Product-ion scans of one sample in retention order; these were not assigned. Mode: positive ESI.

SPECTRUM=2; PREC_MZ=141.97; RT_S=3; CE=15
M/Z,norm. int.
64.76,0.58
77.71,0.37
78.40,0.24
80.86,0.77
91.89,0.43
94.09,1.00
98.98,0.74
102.02,0.90
102.02,0.58
109.09,0.27
116.99,0.42
122.72,0.38
127.92,0.31
135.92,0.25

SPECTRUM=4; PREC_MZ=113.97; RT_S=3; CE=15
M/Z,norm. int.
85.08,1.00
86.42,0.51

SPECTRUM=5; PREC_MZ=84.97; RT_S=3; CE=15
M/Z,norm. int.
50.78,1.00

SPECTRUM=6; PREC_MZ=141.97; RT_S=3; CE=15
M/Z,norm. int.
60.99,0.29
97.05,0.83
104.02,1.00
105.42,0.38
111.24,0.37

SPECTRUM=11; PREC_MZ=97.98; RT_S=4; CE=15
M/Z,norm. int.
50.18,1.00
60.76,0.50
61.87,0.86
63.05,0.33
66.43,0.15
66.71,0.18
72.38,0.40
72.45,0.17
74.22,0.41
75.73,0.31
77.01,0.27
77.17,0.15
85.77,0.20
94.48,0.15

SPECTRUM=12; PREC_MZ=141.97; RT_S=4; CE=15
M/Z,norm. int.
96.68,0.25
102.02,1.00
104.02,0.84
105.00,0.30
111.03,0.62
133.85,0.34

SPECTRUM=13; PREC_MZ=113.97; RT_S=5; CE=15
M/Z,norm. int.
74.07,1.00

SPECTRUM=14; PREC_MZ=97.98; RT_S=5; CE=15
M/Z,norm. int.
54.91,1.00

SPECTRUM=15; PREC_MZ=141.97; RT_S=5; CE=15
M/Z,norm. int.
60.99,0.76
104.01,0.13
104.02,1.00
111.82,0.18
115.06,0.79
116.07,0.55

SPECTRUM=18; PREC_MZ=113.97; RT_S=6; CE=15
M/Z,norm. int.
55.92,0.41
58.87,0.25
60.87,0.20
63.85,0.23
73.27,1.00
75.27,0.73
78.72,0.38
80.26,0.25
87.74,0.23
89.31,0.29
103.59,0.25
105.80,0.48
107.32,0.35
114.11,0.40

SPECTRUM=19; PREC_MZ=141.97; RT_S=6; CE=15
M/Z,norm. int.
52.10,0.80
83.82,0.50
96.71,1.00
102.02,0.25
103.96,0.71
105.08,0.66

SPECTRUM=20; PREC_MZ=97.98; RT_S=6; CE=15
M/Z,norm. int.
57.65,1.00

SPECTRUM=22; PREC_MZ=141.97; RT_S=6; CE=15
M/Z,norm. int.
81.84,0.28
86.86,0.70
102.02,0.58
104.02,1.00
114.15,0.22

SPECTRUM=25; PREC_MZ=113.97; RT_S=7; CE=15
M/Z,norm. int.
56.78,0.14
66.78,0.10
67.11,0.12
69.95,0.38
71.08,0.09
74.18,1.00
75.95,0.17
79.62,0.16
80.93,0.23
84.96,0.24
97.01,0.10
109.26,0.23
111.44,0.09

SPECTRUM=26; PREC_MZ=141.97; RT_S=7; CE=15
M/Z,norm. int.
81.54,0.74
82.95,0.28
84.67,0.28
95.09,0.38
97.22,0.64
109.38,1.00
114.99,0.49
115.06,0.34

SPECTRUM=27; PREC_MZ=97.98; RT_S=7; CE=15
M/Z,norm. int.
51.39,1.00
70.73,0.23
84.02,0.83
84.09,0.85
87.12,0.66

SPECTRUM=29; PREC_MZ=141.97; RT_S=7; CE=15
M/Z,norm. int.
62.99,1.00
103.39,0.13
128.07,0.20
137.11,0.38

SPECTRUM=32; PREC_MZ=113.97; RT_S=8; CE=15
M/Z,norm. int.
72.51,1.00
77.01,0.19
79.61,0.32
81.03,0.27
87.94,0.19
88.67,0.11
91.48,0.24
92.25,0.32
98.50,0.13

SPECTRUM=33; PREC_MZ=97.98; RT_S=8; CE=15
M/Z,norm. int.
75.79,0.59
95.87,1.00

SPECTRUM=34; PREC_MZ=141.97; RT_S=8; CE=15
M/Z,norm. int.
104.02,1.00

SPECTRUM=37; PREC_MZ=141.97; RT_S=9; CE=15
M/Z,norm. int.
98.07,0.45
103.01,0.64
103.03,1.00

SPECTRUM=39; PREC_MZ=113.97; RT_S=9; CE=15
M/Z,norm. int.
50.17,1.00
52.81,0.66
58.73,0.29
58.84,0.70
63.42,0.31
67.23,0.60
70.57,0.53
73.47,0.66
76.91,0.61
77.30,0.37
79.27,0.36
84.60,0.61
100.91,0.65

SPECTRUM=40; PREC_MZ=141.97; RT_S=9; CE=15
M/Z,norm. int.
51.95,0.09
60.99,0.17
99.49,0.35
102.02,0.20
103.02,1.00
104.02,0.32
104.61,0.13
106.25,0.34
108.09,0.08

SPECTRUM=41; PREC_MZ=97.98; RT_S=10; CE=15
M/Z,norm. int.
74.12,1.00

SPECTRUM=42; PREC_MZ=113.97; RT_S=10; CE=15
M/Z,norm. int.
56.41,0.48
56.43,0.86
63.71,1.00

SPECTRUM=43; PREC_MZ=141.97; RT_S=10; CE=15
M/Z,norm. int.
100.94,0.83
104.02,1.00
112.64,0.54

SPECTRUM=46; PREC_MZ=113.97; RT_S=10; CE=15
M/Z,norm. int.
50.90,0.19
51.35,0.30
56.41,0.64
56.93,1.00
60.30,0.32
70.03,0.16
80.98,0.37
84.25,0.21
84.52,0.18
103.03,0.17
103.74,0.54
104.98,0.43
105.70,0.16

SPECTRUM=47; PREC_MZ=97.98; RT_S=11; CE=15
M/Z,norm. int.
63.15,0.28
77.56,0.24
86.57,0.32
88.99,1.00

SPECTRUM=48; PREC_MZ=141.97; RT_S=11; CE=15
M/Z,norm. int.
60.99,0.52
96.97,1.00
109.24,0.79

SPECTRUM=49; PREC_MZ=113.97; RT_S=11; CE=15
M/Z,norm. int.
113.97,1.00

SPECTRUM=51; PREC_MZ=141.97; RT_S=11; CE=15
M/Z,norm. int.
60.99,1.00
102.02,1.00
142.17,0.93

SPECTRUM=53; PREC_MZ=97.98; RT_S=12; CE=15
M/Z,norm. int.
52.25,0.30
52.27,0.15
55.21,0.61
62.07,0.14
62.64,0.34
62.86,0.29
68.86,0.78
70.11,0.88
79.81,0.45
90.09,0.35
95.52,1.00

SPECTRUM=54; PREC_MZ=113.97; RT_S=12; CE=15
M/Z,norm. int.
97.98,1.00

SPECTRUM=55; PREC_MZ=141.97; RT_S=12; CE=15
M/Z,norm. int.
85.95,0.50
93.08,0.62
104.03,0.57
128.99,0.81
138.52,1.00

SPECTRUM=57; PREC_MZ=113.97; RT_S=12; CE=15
M/Z,norm. int.
84.51,1.00

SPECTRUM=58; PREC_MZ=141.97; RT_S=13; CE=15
M/Z,norm. int.
60.99,1.00
62.99,0.97
97.98,0.54

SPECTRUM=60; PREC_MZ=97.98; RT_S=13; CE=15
M/Z,norm. int.
56.06,0.19
58.74,0.45
65.26,0.44
65.31,0.19
68.35,0.33
74.83,0.72
78.26,0.58
86.39,0.23
86.96,0.31
88.81,0.33
91.55,1.00
94.45,0.30
95.44,0.18
95.96,0.23

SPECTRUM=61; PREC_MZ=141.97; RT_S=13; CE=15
M/Z,norm. int.
72.01,0.17
104.02,0.14
107.45,1.00

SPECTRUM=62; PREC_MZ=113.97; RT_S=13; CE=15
M/Z,norm. int.
101.69,1.00

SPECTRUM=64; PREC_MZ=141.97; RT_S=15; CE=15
M/Z,norm. int.
100.22,1.00
102.02,0.31
104.02,0.42
112.92,0.57

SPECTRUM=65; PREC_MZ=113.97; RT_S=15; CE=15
M/Z,norm. int.
64.02,1.00

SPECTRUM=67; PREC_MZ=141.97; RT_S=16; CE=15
M/Z,norm. int.
50.90,0.36
52.87,1.00
54.92,0.30
72.83,0.49
83.04,0.67
91.67,0.41
92.80,0.39
108.94,0.64
111.92,0.45
114.58,0.36
125.87,0.80
127.18,0.35
131.29,0.93
134.83,0.96

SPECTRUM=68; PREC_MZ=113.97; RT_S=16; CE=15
M/Z,norm. int.
65.29,0.37
107.28,1.00

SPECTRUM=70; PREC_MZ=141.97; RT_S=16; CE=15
M/Z,norm. int.
64.57,0.46
98.97,0.33
103.96,0.23
104.02,1.00
121.46,0.48

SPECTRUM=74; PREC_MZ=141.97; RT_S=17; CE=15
M/Z,norm. int.
50.10,0.42
50.11,0.33
54.26,0.20
58.07,0.35
68.52,0.24
86.45,0.25
96.99,0.39
103.59,0.66
116.50,0.56
118.63,1.00
121.93,0.23
123.49,0.37
123.60,0.37
129.10,0.25

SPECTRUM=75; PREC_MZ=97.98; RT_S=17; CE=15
M/Z,norm. int.
64.06,0.50
92.46,1.00

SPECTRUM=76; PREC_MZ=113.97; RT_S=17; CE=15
M/Z,norm. int.
59.65,1.00
74.10,0.32
80.55,0.86

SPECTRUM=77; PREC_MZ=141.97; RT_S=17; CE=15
M/Z,norm. int.
84.97,0.12
93.24,1.00
103.30,0.12

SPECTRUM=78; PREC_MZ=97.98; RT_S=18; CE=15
M/Z,norm. int.
86.30,1.00

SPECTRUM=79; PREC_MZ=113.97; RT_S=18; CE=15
M/Z,norm. int.
77.01,1.00

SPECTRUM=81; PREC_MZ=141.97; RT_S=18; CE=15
M/Z,norm. int.
51.84,0.43
53.06,0.40
66.76,0.46
70.73,0.29
75.34,0.57
75.75,1.00
85.31,0.33
92.69,0.35
93.48,0.39
102.02,0.33
108.62,0.30
108.68,0.79
119.35,0.58
140.17,0.34

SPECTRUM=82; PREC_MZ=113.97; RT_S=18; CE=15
M/Z,norm. int.
75.23,1.00
90.07,0.27
93.18,0.51
98.60,0.44

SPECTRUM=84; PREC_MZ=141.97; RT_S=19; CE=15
M/Z,norm. int.
124.70,1.00

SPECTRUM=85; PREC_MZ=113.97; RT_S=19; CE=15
M/Z,norm. int.
77.01,0.37
102.92,1.00

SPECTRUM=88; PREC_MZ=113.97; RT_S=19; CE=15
M/Z,norm. int.
50.15,0.44
50.76,1.00
51.93,0.35
55.77,0.27
55.84,0.27
66.16,0.72
67.03,0.33
69.73,0.27
71.91,0.32
75.41,0.40
76.09,0.75
83.73,0.45
87.05,0.30
95.47,0.38

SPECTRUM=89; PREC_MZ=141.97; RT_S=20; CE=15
M/Z,norm. int.
56.13,0.21
72.47,1.00
74.05,0.80
84.97,0.27
92.48,0.53
102.02,0.21
113.77,0.21
124.95,0.50
125.74,0.41

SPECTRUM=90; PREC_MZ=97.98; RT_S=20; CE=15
M/Z,norm. int.
58.07,1.00
76.46,0.52
89.28,0.40

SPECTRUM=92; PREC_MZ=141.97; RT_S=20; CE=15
M/Z,norm. int.
84.97,0.98
97.98,0.38
100.94,0.88
129.57,1.00
129.60,0.78

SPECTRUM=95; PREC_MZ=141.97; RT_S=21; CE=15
M/Z,norm. int.
59.04,0.66
68.54,0.75
76.77,0.98
79.54,1.00
84.96,0.50
89.89,0.70
95.57,0.52
101.88,0.71
107.42,0.84
113.47,0.55
113.95,0.51
126.06,1.00
131.98,0.66
137.53,0.98

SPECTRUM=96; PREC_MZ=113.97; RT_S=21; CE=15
M/Z,norm. int.
52.53,0.20
70.99,0.55
92.94,1.00
95.69,0.63
110.11,0.34

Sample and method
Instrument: Waters SYNAPT G2-S
